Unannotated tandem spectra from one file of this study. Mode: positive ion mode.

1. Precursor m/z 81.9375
65.038|100

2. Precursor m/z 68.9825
40.494|100

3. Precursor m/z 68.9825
41.039|31,
42.042|37,
53.940|100,
53.972|4,
65.965|8

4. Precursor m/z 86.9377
40.970|39,
42.966|40,
44.997|14,
53.939|57,
55.934|4,
56.942|56,
57.058|22,
58.065|8,
58.952|47,
68.997|10,
69.933|100,
70.942|86

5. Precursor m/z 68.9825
41.039|100,
41.065|3,
42.033|96,
42.056|5,
52.940|65

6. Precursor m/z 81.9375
41.038|100,
62.963|77,
67.043|51

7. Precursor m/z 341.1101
99.010|51,
126.946|51,
164.004|46,
173.149|6,
234.833|8,
251.866|3,
256.193|47,
261.857|8,
267.117|29,
271.042|4,
276.833|17,
279.107|5,
281.900|8,
294.983|23,
297.096|34,
321.079|13,
323.092|100,
324.086|33,
324.655|6,
341.111|61

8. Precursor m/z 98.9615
55.934|6,
56.943|77,
57.943|31,
66.947|41,
68.964|18,
70.941|48,
72.968|9,
80.973|100,
81.006|4

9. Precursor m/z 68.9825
40.494|100,
40.520|5,
41.002|23,
42.033|13

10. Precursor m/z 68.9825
40.005|38,
40.494|77,
40.987|100,
49.987|87,
50.001|16,
52.940|67,
65.963|24

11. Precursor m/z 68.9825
41.013|8,
41.039|45,
42.035|100

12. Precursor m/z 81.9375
55.018|16,
55.054|100

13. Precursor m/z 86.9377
40.970|5,
42.967|17,
43.018|18,
53.939|7,
58.960|9,
69.934|100,
70.942|70

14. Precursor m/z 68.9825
41.039|100,
42.034|8,
52.940|6

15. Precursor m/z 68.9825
41.040|72,
42.035|100,
68.985|7

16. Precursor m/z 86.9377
40.970|11,
42.966|29,
43.018|21,
45.032|6,
55.936|5,
56.966|3,
58.939|4,
58.964|7,
69.934|100,
70.057|4,
70.942|28,
75.947|20

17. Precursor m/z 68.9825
40.019|79,
40.495|100,
42.034|92

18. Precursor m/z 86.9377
41.038|4,
53.941|28,
55.933|27,
57.931|27,
69.933|95,
70.942|100

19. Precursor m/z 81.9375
52.023|40,
54.947|100,
55.935|61,
67.041|22

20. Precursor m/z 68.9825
41.013|24,
41.039|100,
42.035|28,
65.965|88

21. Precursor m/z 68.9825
42.034|100,
65.967|96,
65.999|4

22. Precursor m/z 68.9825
41.040|68,
52.941|100,
52.971|4,
65.966|33

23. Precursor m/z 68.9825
40.494|100,
40.524|4,
42.035|13,
42.293|23,
65.966|65

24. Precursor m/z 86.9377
40.971|12,
42.966|35,
43.017|17,
45.035|15,
53.940|14,
55.935|6,
56.942|35,
69.934|92,
70.942|100

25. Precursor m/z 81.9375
43.042|56,
46.539|100,
68.452|99

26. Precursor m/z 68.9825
41.039|100,
42.035|57

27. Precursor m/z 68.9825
41.682|15,
42.034|65,
54.047|100

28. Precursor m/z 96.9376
55.054|19,
55.946|22,
56.941|11,
56.964|5,
68.982|100

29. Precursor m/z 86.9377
40.969|4,
41.037|12,
41.959|3,
42.965|21,
53.939|10,
55.935|35,
56.943|19,
58.063|6,
69.934|100,
70.034|4,
70.942|47,
71.066|5

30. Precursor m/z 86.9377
42.965|5,
44.013|6,
55.936|17,
56.941|6,
57.056|18,
58.939|22,
58.962|6,
69.935|100,
70.941|58,
86.939|10

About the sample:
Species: Homo sapiens
Acquired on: 6545 Q-TOF LC/MS
Title: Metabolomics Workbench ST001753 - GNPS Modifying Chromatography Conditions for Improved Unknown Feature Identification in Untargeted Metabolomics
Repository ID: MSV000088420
